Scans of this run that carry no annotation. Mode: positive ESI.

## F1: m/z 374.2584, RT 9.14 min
{"mz_array": [374.2573, 355.2128, 338.2062, 337.2050, 319.1938, 263.2386, 206.1279, 197.1207, 167.0223, 161.1299, 149.0127, 137.1340, 135.1173, 131.0019, 123.1148, 109.1036, 95.0824, 81.0681],
 "intensity_array": [100, 10, 15, 83, 10, 8, 5, 15, 7, 4, 18, 5, 4, 19, 4, 8, 8, 8]}

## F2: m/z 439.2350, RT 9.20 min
{"mz_array": [439.2382, 437.1970, 421.3260, 395.1971, 394.2348, 393.2303, 386.7584, 386.2499, 359.3000, 355.2130, 339.2080, 338.2003, 337.2033, 333.1786, 319.1966, 303.2271, 221.9783, 157.0999],
 "intensity_array": [40, 7, 7, 7, 18, 39, 7, 7, 7, 10, 10, 11, 100, 8, 18, 8, 6, 7]}

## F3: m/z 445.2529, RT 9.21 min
{"mz_array": [443.3360, 443.2837, 411.3464, 409.3131, 409.1922, 407.2083, 399.2503, 394.1051, 378.2675, 377.2634, 374.7690, 279.2485, 248.1418, 235.1672, 182.9508, 133.1026, 90.9758, 79.0074],
 "intensity_array": [70, 21, 10, 13, 35, 13, 16, 12, 17, 100, 11, 12, 11, 17, 12, 14, 28, 11]}

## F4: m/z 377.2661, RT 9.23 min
{"mz_array": [377.2650, 375.2610, 374.7583, 372.2156, 355.2272, 339.2106, 338.2201, 337.2065, 334.7639, 282.2222, 269.2164, 258.2701, 244.1354, 158.0538, 149.0169, 130.9997, 83.0518, 81.0698],
 "intensity_array": [100, 11, 10, 1, 1, 1, 1, 4, 1, 1, 1, 1, 1, 1, 1, 1, 1, 1]}

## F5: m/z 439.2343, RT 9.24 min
{"mz_array": [439.2392, 437.1972, 436.3211, 393.2344, 386.2590, 374.2558, 355.2095, 338.2025, 337.2039, 335.1876, 320.7341, 319.1906, 282.2430, 269.2602, 242.9681, 217.9384, 127.0125, 82.9449],
 "intensity_array": [44, 9, 7, 37, 7, 8, 24, 15, 100, 7, 7, 26, 8, 8, 9, 7, 6, 16]}

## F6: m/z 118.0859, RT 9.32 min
{"mz_array": [118.0863, 115.0050],
 "intensity_array": [100, 8]}

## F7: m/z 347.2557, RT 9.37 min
{"mz_array": [347.2547, 345.2397, 343.1337, 339.2157, 326.2491, 323.1206, 322.9951, 320.9015, 318.1724, 313.6888, 313.0057, 297.1563, 289.0236, 278.8891, 251.1328, 197.8158, 133.1014, 129.0723],
 "intensity_array": [100, 18, 6, 7, 8, 7, 6, 9, 6, 6, 6, 5, 4, 5, 8, 7, 5, 6]}

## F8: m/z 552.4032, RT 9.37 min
{"mz_array": [552.4064, 549.3862, 549.2473, 540.5081, 539.4996, 528.0014, 526.9896, 426.2883, 410.6858, 374.7518, 370.3384, 369.3403, 337.2003, 222.1281, 220.9435, 184.0726, 181.1088, 155.0121],
 "intensity_array": [100, 12, 13, 13, 18, 16, 39, 15, 14, 15, 29, 40, 13, 20, 13, 33, 14, 17]}

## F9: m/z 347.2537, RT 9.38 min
{"mz_array": [347.2528, 345.2114, 344.9805, 334.2770, 323.1978, 311.1923, 303.1855, 299.1739, 269.0129, 173.1363, 155.0124, 149.0138, 125.1311],
 "intensity_array": [100, 14, 8, 5, 6, 5, 4, 7, 8, 9, 5, 9, 11]}

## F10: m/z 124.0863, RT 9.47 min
{"mz_array": [124.0862, 124.0391, 123.1166, 123.0921, 123.0440],
 "intensity_array": [100, 60, 4, 24, 5]}

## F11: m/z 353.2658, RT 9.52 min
{"mz_array": [353.2656, 351.2899, 351.2437, 331.1617, 329.1623, 316.6929, 311.1890, 311.1606, 308.1448, 306.1599, 263.2341, 245.2312, 226.0574, 217.9982, 184.0760, 177.1344, 173.0628, 122.0728],
 "intensity_array": [100, 9, 15, 12, 22, 13, 17, 14, 8, 9, 8, 9, 10, 8, 10, 12, 9, 8]}

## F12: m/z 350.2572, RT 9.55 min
{"mz_array": [350.2581, 348.2589, 343.2916, 331.2161, 329.1660, 328.1055, 327.1736, 313.2765, 313.2054, 295.1968, 240.2418, 232.1506, 231.1431, 223.0529, 216.9087, 149.0185, 125.1294, 99.0201],
 "intensity_array": [100, 7, 4, 6, 3, 2, 2, 2, 7, 3, 2, 2, 8, 2, 1, 1, 2, 2]}

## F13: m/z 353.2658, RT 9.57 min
{"mz_array": [353.2658, 351.7644, 351.2603, 350.7587, 343.7823, 335.2088, 331.2972, 331.2129, 329.1934, 313.2057, 295.2005, 292.1570, 201.9921, 189.1744, 184.0715, 153.1653, 85.1000, 75.0274],
 "intensity_array": [100, 5, 10, 4, 2, 2, 3, 4, 2, 5, 2, 2, 2, 2, 3, 2, 2, 2]}

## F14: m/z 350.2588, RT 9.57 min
{"mz_array": [350.2630, 332.2159, 331.2157, 327.1163, 313.2343, 313.2004, 305.1838, 299.1855, 296.2026, 295.1977, 231.1432, 223.0398, 222.1260, 151.0939, 150.0186, 149.0092, 112.9917, 112.0267],
 "intensity_array": [100, 9, 23, 9, 6, 14, 7, 8, 7, 12, 6, 10, 8, 8, 7, 7, 8, 30]}

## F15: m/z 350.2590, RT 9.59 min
{"mz_array": [350.2579, 332.2177, 331.2182, 329.2419, 313.2746, 313.2050, 303.1817, 295.1990, 295.1644, 288.1901, 247.1781, 205.1326, 167.0200, 149.0140, 131.0015, 112.0286, 91.0525, 83.0849],
 "intensity_array": [100, 10, 36, 6, 8, 18, 11, 7, 6, 8, 9, 7, 9, 17, 11, 11, 10, 11]}

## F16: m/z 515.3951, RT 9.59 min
{"mz_array": [515.3928, 513.3515, 473.2989, 388.2501, 387.2380, 373.2201, 351.2483, 350.7593, 350.2594, 349.2318, 347.7008, 331.2137, 313.2058, 295.1911, 240.1391, 231.1452, 223.0484, 112.0276],
 "intensity_array": [30, 15, 6, 8, 6, 7, 9, 38, 100, 8, 9, 33, 19, 6, 9, 22, 12, 9]}

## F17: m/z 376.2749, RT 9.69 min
{"mz_array": [376.2733, 374.3140, 357.2314, 340.2201, 339.2882, 339.2127, 321.2144, 266.2489, 265.2474, 244.1548, 241.1436, 223.0502, 173.0619, 167.0233, 149.0104, 130.9999, 121.0334, 112.0292],
 "intensity_array": [100, 4, 15, 6, 4, 27, 5, 4, 6, 8, 4, 10, 3, 4, 8, 9, 5, 26]}

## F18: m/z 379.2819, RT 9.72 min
{"mz_array": [379.2820, 377.7507, 377.3335, 377.2724, 377.1069, 376.7731, 343.1935, 340.2301, 331.2733, 241.0601, 238.0436, 207.1353, 192.0677, 190.0398, 168.0282, 118.0842, 112.0287, 98.9815],
 "intensity_array": [100, 3, 4, 12, 3, 9, 5, 3, 3, 4, 5, 4, 3, 4, 3, 3, 8, 3]}

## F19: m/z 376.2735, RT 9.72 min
{"mz_array": [376.2747, 339.2215, 335.1690, 332.2928, 317.2483, 291.0233, 289.0365, 266.0955, 244.1499, 236.1573, 223.0516, 179.1779, 151.0399, 149.0096, 130.9987, 121.0306, 112.0313, 82.0755],
 "intensity_array": [100, 23, 10, 12, 10, 9, 9, 10, 10, 12, 21, 9, 9, 10, 19, 13, 34, 16]}

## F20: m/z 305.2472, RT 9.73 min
{"mz_array": [305.2441, 287.2256, 269.2244, 223.1700, 221.1474, 201.1341, 193.1216, 182.1280, 175.1179, 165.8167, 153.0935, 151.1471, 147.1208, 135.1170, 121.1051, 117.0778, 85.0996, 81.0659],
 "intensity_array": [100, 15, 12, 8, 16, 10, 9, 8, 9, 11, 9, 8, 8, 15, 14, 11, 8, 13]}

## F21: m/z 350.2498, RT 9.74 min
{"mz_array": [348.2412, 344.1139, 340.2209, 339.2171, 321.2015, 308.1810, 302.1705, 294.1939, 279.2354, 266.2514, 254.1301, 206.1272, 191.1027, 185.0860, 151.1414, 139.1136, 131.0046, 124.9947],
 "intensity_array": [100, 46, 68, 75, 50, 46, 63, 70, 54, 57, 66, 48, 66, 48, 45, 48, 86, 46]}

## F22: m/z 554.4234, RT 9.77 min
{"mz_array": [413.2565, 413.2135, 396.7842, 395.2370, 377.2721, 376.7755, 376.2735, 362.7325, 357.2333, 340.2279, 339.2905, 339.2208, 321.2073, 244.1497, 223.0480, 167.0220, 149.0101, 130.9996],
 "intensity_array": [3, 3, 4, 3, 6, 31, 100, 3, 8, 5, 5, 20, 7, 29, 11, 3, 6, 5]}

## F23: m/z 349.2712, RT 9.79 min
{"mz_array": [349.2697, 347.2551, 347.1606, 339.3034, 338.6872, 333.1648, 332.2358, 330.1765, 291.1436, 258.1196, 249.1830, 225.1853, 199.1531, 193.0541, 151.0784, 147.1187, 137.1308, 111.9625],
 "intensity_array": [100, 11, 3, 3, 3, 3, 3, 4, 3, 3, 3, 3, 2, 3, 3, 3, 4, 3]}

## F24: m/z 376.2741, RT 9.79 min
{"mz_array": [376.2721, 358.2283, 357.2955, 357.2298, 340.2930, 340.2262, 339.2820, 339.2183, 339.1700, 321.2146, 265.2529, 244.1496, 223.0454, 207.1335, 149.0100, 131.0011, 122.1096, 112.0280],
 "intensity_array": [100, 11, 17, 24, 10, 14, 10, 72, 10, 18, 25, 25, 9, 17, 11, 22, 7, 28]}

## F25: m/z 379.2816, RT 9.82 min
{"mz_array": [379.2817, 377.7735, 377.2784, 376.7760, 357.2323, 340.2219, 334.1595, 322.2131, 149.0125],
 "intensity_array": [100, 2, 6, 12, 1, 2, 1, 1, 1]}

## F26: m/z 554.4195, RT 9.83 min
{"mz_array": [554.4207, 395.2466, 378.7678, 377.7645, 377.2782, 376.7751, 376.2743, 375.2525, 357.2299, 340.2212, 339.2904, 339.2199, 321.2104, 244.1515, 223.0484, 149.0138, 130.9990, 112.0284],
 "intensity_array": [33, 9, 5, 5, 18, 68, 100, 3, 13, 6, 6, 37, 4, 24, 10, 7, 4, 10]}

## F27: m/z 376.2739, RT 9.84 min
{"mz_array": [376.2747, 358.2369, 357.3066, 357.2315, 340.2208, 339.2866, 339.2214, 321.2122, 265.2510, 247.2438, 244.1527, 216.1375, 149.0116, 131.0032, 121.0345, 112.0284, 97.0993, 95.0854],
 "intensity_array": [100, 3, 5, 12, 8, 7, 34, 6, 4, 3, 3, 3, 4, 4, 3, 10, 3, 4]}

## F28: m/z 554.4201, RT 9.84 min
{"mz_array": [554.4186, 413.2567, 396.7893, 395.2456, 377.7891, 377.2791, 376.7753, 376.2750, 357.2312, 340.2231, 339.2203, 321.2130, 244.1511, 223.0455, 207.1346, 135.1182, 131.0011, 112.0279],
 "intensity_array": [23, 5, 4, 4, 3, 7, 37, 100, 9, 4, 24, 5, 10, 6, 3, 3, 3, 5]}

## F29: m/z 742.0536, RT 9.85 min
{"mz_array": [564.9035, 564.4083, 563.9136, 563.4087, 415.2126, 414.2264, 413.2188, 411.2149, 386.2549, 385.7686, 385.2600, 384.2632, 357.3016, 355.1903, 339.2923, 265.2541, 247.2465, 184.0722],
 "intensity_array": [56, 95, 55, 100, 48, 31, 81, 34, 23, 52, 95, 25, 23, 42, 30, 63, 23, 22]}

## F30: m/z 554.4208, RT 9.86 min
{"mz_array": [554.4199, 413.2535, 377.7847, 377.2765, 376.7769, 376.2740, 358.2345, 357.2328, 340.2267, 339.2896, 339.2221, 321.2144, 247.2419, 245.1556, 244.1526, 223.0499, 131.0002, 121.1010],
 "intensity_array": [24, 2, 2, 10, 42, 100, 3, 6, 3, 3, 18, 3, 1, 2, 8, 2, 3, 1]}

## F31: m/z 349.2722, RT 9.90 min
{"mz_array": [349.2702, 347.2565, 339.2295, 330.2753, 307.1235, 301.1238, 278.0341, 262.1487, 247.0440, 238.0987, 236.0469, 225.1164, 203.1584, 136.0472, 133.0975, 109.1032, 105.0696],
 "intensity_array": [100, 18, 4, 4, 5, 3, 3, 3, 5, 2, 5, 4, 5, 5, 4, 4, 4]}

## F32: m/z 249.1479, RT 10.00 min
{"mz_array": [249.1491, 220.1390, 220.0005, 207.1188, 200.0932, 193.1241, 190.0923, 166.9852, 158.9931, 157.0130, 149.0179, 148.9954, 137.9813, 131.0008, 126.0296, 117.0656, 111.1200, 83.0614],
 "intensity_array": [100, 18, 9, 17, 13, 9, 9, 21, 5, 12, 19, 9, 15, 14, 25, 11, 14, 12]}

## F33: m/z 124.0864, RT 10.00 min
{"mz_array": [124.0859, 83.0573],
 "intensity_array": [100, 5]}

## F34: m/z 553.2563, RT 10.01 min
{"mz_array": [553.2549, 551.3593, 501.2205, 420.1825, 419.6538, 419.1758, 413.2686, 377.7806, 377.2872, 376.7764, 376.3263, 376.2736, 340.2197, 339.3019, 339.2270, 318.2989, 245.1525, 244.1490],
 "intensity_array": [100, 4, 4, 5, 4, 5, 4, 6, 11, 29, 5, 29, 7, 4, 8, 4, 4, 7]}

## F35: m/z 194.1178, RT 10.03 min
{"mz_array": [194.1189, 171.0350, 166.1577, 135.0480, 132.9144, 109.1024],
 "intensity_array": [100, 11, 9, 21, 8, 8]}

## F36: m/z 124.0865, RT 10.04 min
{"mz_array": [124.0860, 115.9615],
 "intensity_array": [100, 4]}

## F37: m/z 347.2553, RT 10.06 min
{"mz_array": [347.2518, 345.2430, 345.2003, 343.1524, 337.1620, 328.1807, 327.2798, 323.0671, 313.1682, 282.2424, 267.1664, 244.0295, 243.0922, 229.1048, 215.0218, 213.0424, 197.1541, 185.0973],
 "intensity_array": [100, 29, 6, 5, 3, 3, 8, 7, 5, 10, 9, 4, 3, 7, 5, 5, 7, 6]}

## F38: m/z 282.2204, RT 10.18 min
{"mz_array": [282.2206, 254.8911, 240.1753, 233.1330, 212.9945, 211.1325, 199.1578, 196.1759, 188.9185, 165.1628, 157.1056, 143.1047, 138.1391, 134.0972, 121.0986, 97.0968, 95.0710],
 "intensity_array": [100, 7, 9, 5, 6, 7, 6, 12, 7, 9, 9, 10, 16, 14, 7, 7, 6]}

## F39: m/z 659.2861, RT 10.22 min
{"mz_array": [659.2853, 657.5389, 657.4926, 657.4425, 656.5317, 656.4701, 613.5167, 607.4363, 506.3622, 455.4284, 435.3104, 391.1681, 345.2095, 337.0287, 269.1803, 209.1303, 127.0454, 95.0867],
 "intensity_array": [100, 2, 2, 3, 1, 2, 1, 2, 1, 2, 1, 2, 3, 2, 2, 1, 1, 1]}

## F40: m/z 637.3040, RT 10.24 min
{"mz_array": [637.3021, 635.5090, 635.4629, 634.4448, 583.2366, 582.2443, 581.2437, 526.1772, 525.1812, 394.0888, 393.0873, 337.0226, 269.0973, 260.9888, 164.0193, 147.1168, 141.0710, 119.0853],
 "intensity_array": [100, 4, 3, 4, 3, 24, 69, 3, 18, 4, 17, 24, 3, 7, 4, 4, 3, 3]}

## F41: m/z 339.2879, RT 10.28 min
{"mz_array": [339.2859, 337.2684, 337.2305, 332.0298, 331.2105, 319.0929, 313.2079, 294.7341, 294.2323, 240.1261, 233.1280, 223.2201, 219.0794, 191.0043, 179.1691, 171.1179, 168.1460, 95.0839],
 "intensity_array": [100, 29, 5, 5, 24, 5, 8, 5, 5, 7, 5, 6, 6, 5, 6, 6, 5, 5]}

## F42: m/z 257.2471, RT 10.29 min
{"mz_array": [257.2495, 254.1675, 229.2191, 206.9293, 176.1159, 173.1570, 139.1531, 139.1108, 137.9627, 135.1051, 131.1012, 117.0730, 111.0797, 103.0744, 87.0412, 85.0990, 83.0871, 81.0662],
 "intensity_array": [100, 7, 3, 6, 5, 4, 5, 5, 4, 5, 8, 7, 2, 18, 6, 7, 12, 3]}

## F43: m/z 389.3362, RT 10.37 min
{"mz_array": [387.2999, 351.2728, 329.1751, 312.2928, 311.2939, 310.3670, 299.1513, 267.2646, 265.2523, 247.2419, 223.2425, 215.0616, 214.1391, 209.1941, 195.0171, 189.0028, 187.0034, 113.1297],
 "intensity_array": [14, 29, 9, 31, 100, 9, 9, 9, 31, 15, 13, 10, 13, 10, 9, 9, 9, 10]}

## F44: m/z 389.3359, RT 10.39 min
{"mz_array": [387.2894, 367.2700, 358.2692, 350.2748, 348.1530, 346.2143, 312.3085, 311.2928, 282.3479, 247.2386, 246.1660, 213.0507, 186.9905, 113.1337, 97.0661, 95.0480, 93.0700, 89.0617],
 "intensity_array": [6, 9, 11, 9, 6, 6, 10, 100, 6, 14, 11, 7, 7, 7, 7, 6, 7, 10]}

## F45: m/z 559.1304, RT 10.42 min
{"mz_array": [559.1284, 557.3776, 399.2650, 373.0995, 372.1106, 352.2912, 349.7691, 287.0038, 280.1090, 270.1074, 247.1301, 230.9936, 197.0818, 196.8693, 189.1307, 175.0718, 159.9938, 149.0401],
 "intensity_array": [100, 9, 3, 3, 3, 2, 3, 3, 3, 4, 3, 2, 8, 3, 3, 2, 3, 2]}

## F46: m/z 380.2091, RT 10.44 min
{"mz_array": [361.3129, 359.1915, 357.1920, 355.1979, 341.1707, 340.1856, 339.1914, 337.1791, 239.1183, 238.1471, 211.0988, 203.0204, 189.0062, 183.0383, 181.0534, 174.9901, 153.0246, 131.0018],
 "intensity_array": [15, 37, 100, 14, 13, 21, 23, 24, 17, 13, 12, 45, 36, 13, 23, 33, 12, 38]}

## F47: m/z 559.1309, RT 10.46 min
{"mz_array": [559.1320, 557.4497, 557.3944, 557.3304, 546.3229, 429.2935, 380.2757, 373.0962, 357.0666, 322.1242, 301.0588, 299.9791, 225.0450, 197.1308, 197.0833, 197.0499, 189.1696, 165.1321],
 "intensity_array": [100, 8, 7, 3, 3, 2, 3, 9, 4, 3, 3, 3, 4, 3, 4, 3, 3, 2]}

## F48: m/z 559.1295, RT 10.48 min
{"mz_array": [559.1348, 557.3910, 556.4648, 556.3983, 526.0287, 513.3798, 468.9514, 457.2802, 409.8212, 358.0658, 354.2419, 283.0293, 227.0199, 223.0649, 202.9086, 136.1205, 127.0114, 124.0146],
 "intensity_array": [100, 10, 4, 4, 7, 6, 6, 4, 4, 5, 4, 4, 4, 6, 4, 7, 4, 4]}

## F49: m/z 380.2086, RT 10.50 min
{"mz_array": [359.1841, 358.1938, 357.1944, 355.1922, 341.1913, 339.1805, 337.1593, 209.0781, 205.0188, 203.0202, 199.0067, 191.0003, 189.0093, 187.0094, 185.0065, 174.9884, 170.9971, 131.0028],
 "intensity_array": [45, 47, 100, 37, 23, 45, 26, 23, 36, 38, 26, 23, 67, 27, 31, 52, 48, 30]}

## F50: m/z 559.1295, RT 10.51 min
{"mz_array": [559.1279, 557.3917, 556.4013, 556.3426, 555.5137, 544.5284, 540.4373, 502.6090, 418.1597, 411.3198, 396.3190, 317.2584, 301.0563, 251.0876, 197.0826, 156.9552, 147.1169, 143.0881],
 "intensity_array": [100, 16, 10, 6, 5, 6, 5, 5, 5, 6, 5, 5, 5, 5, 8, 5, 5, 4]}

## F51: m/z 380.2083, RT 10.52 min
{"mz_array": [357.1925, 355.1948, 341.1825, 340.1949, 339.1845, 276.0955, 247.2441, 221.0873, 213.0153, 203.0216, 198.9965, 189.0088, 176.9839, 174.9926, 172.9903, 157.0173, 144.9949, 122.9950],
 "intensity_array": [100, 22, 15, 12, 34, 12, 10, 12, 13, 31, 21, 19, 12, 12, 14, 16, 11, 10]}

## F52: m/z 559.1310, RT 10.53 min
{"mz_array": [559.1370, 557.4756, 557.4337, 557.3779, 556.4084, 544.8295, 541.3947, 540.4899, 540.4366, 537.0739, 384.1585, 371.0946, 358.0615, 243.1505, 232.1449, 205.1257, 171.0384, 107.0829],
 "intensity_array": [100, 5, 5, 9, 3, 3, 3, 3, 3, 3, 3, 3, 5, 4, 4, 4, 3, 4]}

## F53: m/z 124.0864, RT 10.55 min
{"mz_array": [124.0860, 115.9610],
 "intensity_array": [100, 6]}

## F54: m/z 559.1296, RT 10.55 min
{"mz_array": [559.1309, 557.3942, 556.4254, 556.1736, 545.5190, 501.3205, 480.2110, 399.1880, 351.2827, 346.1763, 321.2359, 291.8540, 271.2407, 225.0473, 203.1352, 168.0369, 117.0904, 105.0514],
 "intensity_array": [100, 9, 5, 5, 6, 6, 5, 6, 8, 5, 5, 5, 6, 9, 5, 5, 5, 7]}

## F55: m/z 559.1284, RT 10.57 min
{"mz_array": [559.1301, 557.4473, 557.4034, 557.3666, 556.4115, 542.4250, 421.1663, 417.6678, 407.2542, 390.3472, 378.7877, 373.0915, 331.2685, 232.0673, 217.1957, 140.1387, 126.9700, 108.0884],
 "intensity_array": [100, 12, 12, 16, 17, 8, 8, 11, 8, 10, 8, 9, 8, 14, 8, 10, 9, 13]}

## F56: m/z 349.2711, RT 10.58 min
{"mz_array": [349.2710, 347.2517],
 "intensity_array": [100, 1]}

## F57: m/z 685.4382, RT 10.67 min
{"mz_array": [685.4329, 683.5045, 683.4269, 683.0547, 682.4897, 664.1212, 618.3452, 616.9999, 612.6934, 541.3459, 491.3462, 374.2803, 369.3147, 257.2654, 215.1308, 204.0844, 159.1143, 144.0704],
 "intensity_array": [100, 10, 6, 5, 4, 6, 4, 4, 5, 4, 5, 4, 5, 4, 5, 8, 4, 7]}

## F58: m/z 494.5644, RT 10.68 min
{"mz_array": [494.5659, 492.3732, 492.2640, 465.3849, 455.2850, 453.2006, 423.3667, 385.1086, 357.1397, 341.2153, 326.2244, 302.2648, 265.2392, 257.2047, 247.1051, 205.1500, 148.9716, 135.0999],
 "intensity_array": [100, 7, 7, 11, 6, 6, 6, 6, 6, 8, 5, 6, 7, 7, 6, 6, 6, 7]}

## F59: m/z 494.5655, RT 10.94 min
{"mz_array": [494.5672, 492.5104, 478.4260, 470.1672, 431.0510, 390.1495, 332.3061, 260.9295, 251.0326, 242.8379, 239.1055, 226.9536, 204.0290, 166.9152, 158.9599, 139.0745, 128.9818, 109.1021],
 "intensity_array": [100, 3, 3, 2, 3, 2, 3, 4, 2, 2, 3, 3, 3, 3, 3, 2, 4, 3]}

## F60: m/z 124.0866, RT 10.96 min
{"mz_array": [124.0872, 124.0385, 123.0911],
 "intensity_array": [100, 21, 31]}

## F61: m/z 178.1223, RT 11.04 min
{"mz_array": [178.1238, 153.9387, 137.9186, 91.0526, 91.0193],
 "intensity_array": [100, 15, 8, 5, 8]}

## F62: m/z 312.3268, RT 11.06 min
{"mz_array": [312.3233, 292.1149, 242.1284, 237.1135, 205.1978, 189.1651, 175.0295, 147.1090, 120.9434, 102.0583, 97.1038, 96.0887, 85.1023],
 "intensity_array": [100, 9, 7, 6, 7, 10, 6, 6, 4, 9, 9, 8, 9]}

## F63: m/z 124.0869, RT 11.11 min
{"mz_array": [124.0861, 124.0397, 123.0933, 123.0618],
 "intensity_array": [100, 15, 10, 3]}

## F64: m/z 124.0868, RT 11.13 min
{"mz_array": [124.0858, 107.0667],
 "intensity_array": [100, 4]}

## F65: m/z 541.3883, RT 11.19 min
{"mz_array": [541.3875, 539.4183, 539.3885, 523.3883, 504.4075, 490.2383, 440.3822, 403.2769, 373.8070, 373.3074, 317.2108, 310.2936, 300.2770, 283.2326, 281.9574, 234.1233, 231.1756, 225.1165],
 "intensity_array": [100, 6, 9, 9, 6, 8, 7, 6, 10, 12, 11, 9, 6, 6, 8, 6, 6, 6]}

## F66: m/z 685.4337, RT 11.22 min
{"mz_array": [685.4347, 669.6714, 665.4641, 637.4750, 586.4932, 459.3111, 439.3898, 407.3225, 405.1512, 368.3217, 367.3204, 349.2595, 346.2234, 345.2430, 288.2689, 282.2798, 198.1012, 123.0412],
 "intensity_array": [100, 3, 3, 3, 4, 3, 3, 3, 3, 5, 10, 3, 3, 3, 4, 4, 3, 3]}

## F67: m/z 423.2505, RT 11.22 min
{"mz_array": [423.2473, 402.2237, 401.2422, 397.2528, 397.2173, 395.2291, 379.2231, 377.2177, 362.2086, 360.2027, 359.2144, 203.0249, 189.0061, 177.0010, 174.9907, 167.0098, 155.0120, 130.0603],
 "intensity_array": [18, 33, 25, 16, 25, 100, 17, 61, 14, 18, 44, 15, 41, 22, 23, 17, 21, 14]}

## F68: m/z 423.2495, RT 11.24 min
{"mz_array": [421.2317, 402.2358, 400.2359, 397.2367, 395.2304, 382.2286, 379.2178, 377.2212, 359.2068, 341.1960, 189.0063, 174.9867, 173.0188, 168.9802, 158.9926, 143.0021, 140.9878, 132.1049],
 "intensity_array": [22, 25, 28, 20, 100, 19, 15, 35, 23, 34, 27, 34, 16, 11, 17, 15, 11, 14]}

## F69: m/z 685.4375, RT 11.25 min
{"mz_array": [685.4365, 683.6064, 683.5349, 683.4800, 683.4088, 683.3802, 682.5488, 667.4879, 665.4730, 610.3273, 467.3156, 368.3175, 367.3218, 353.2885, 245.0393, 219.0513, 219.0151, 117.0922],
 "intensity_array": [100, 2, 3, 4, 3, 2, 2, 2, 2, 2, 3, 9, 6, 2, 2, 4, 3, 3]}

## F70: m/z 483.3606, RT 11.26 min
{"mz_array": [483.3608, 481.3867, 480.5559, 466.3315, 460.2929, 441.2303, 367.3620, 340.1982, 328.2907, 325.2689, 324.2751, 307.2487, 303.7863, 302.2205, 147.1178, 140.0670, 135.1094, 133.0985],
 "intensity_array": [100, 17, 16, 19, 9, 9, 9, 9, 9, 10, 29, 8, 8, 10, 7, 7, 8, 11]}

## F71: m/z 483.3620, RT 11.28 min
{"mz_array": [483.3621, 481.5017, 481.3797, 481.3294, 480.3575, 439.3538, 413.2291, 380.3330, 325.2708, 324.2704, 300.2913, 266.2810, 198.1149, 172.0660, 152.9848, 140.0703, 137.1349, 132.1056],
 "intensity_array": [100, 7, 15, 7, 6, 7, 8, 7, 15, 19, 7, 10, 7, 7, 6, 7, 6, 10]}

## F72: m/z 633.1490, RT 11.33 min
{"mz_array": [633.1498, 631.5231, 631.4312, 631.2905, 630.4813, 629.4779, 599.5028, 448.0430, 446.3259, 443.3513, 425.3549, 373.1011, 371.0993, 357.0674, 299.0864, 269.1536, 252.8467, 126.9693],
 "intensity_array": [100, 6, 4, 3, 2, 3, 2, 3, 2, 2, 2, 7, 3, 2, 3, 4, 2, 3]}

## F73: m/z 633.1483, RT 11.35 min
{"mz_array": [633.1488, 631.4817, 631.3786, 564.3715, 374.1027, 373.1028, 371.1024, 357.0694, 355.0651, 301.0572, 300.0722, 295.0082, 279.2334, 226.0443, 225.0605, 223.0631, 190.1625, 161.1340],
 "intensity_array": [100, 2, 1, 1, 2, 2, 2, 2, 1, 1, 1, 1, 2, 1, 1, 2, 1, 2]}

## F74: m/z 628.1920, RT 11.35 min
{"mz_array": [626.4437, 625.5142, 625.4456, 445.1269, 373.0909, 372.1000, 371.1036, 359.0270, 355.0659, 300.0713, 299.0634, 297.0842, 285.0128, 281.0540, 225.0383, 223.0635, 207.0300, 167.0575],
 "intensity_array": [17, 15, 19, 34, 13, 29, 100, 15, 65, 23, 53, 19, 28, 14, 28, 66, 17, 15]}

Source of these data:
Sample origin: Mus musculus
Mass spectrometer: maXis
Preparation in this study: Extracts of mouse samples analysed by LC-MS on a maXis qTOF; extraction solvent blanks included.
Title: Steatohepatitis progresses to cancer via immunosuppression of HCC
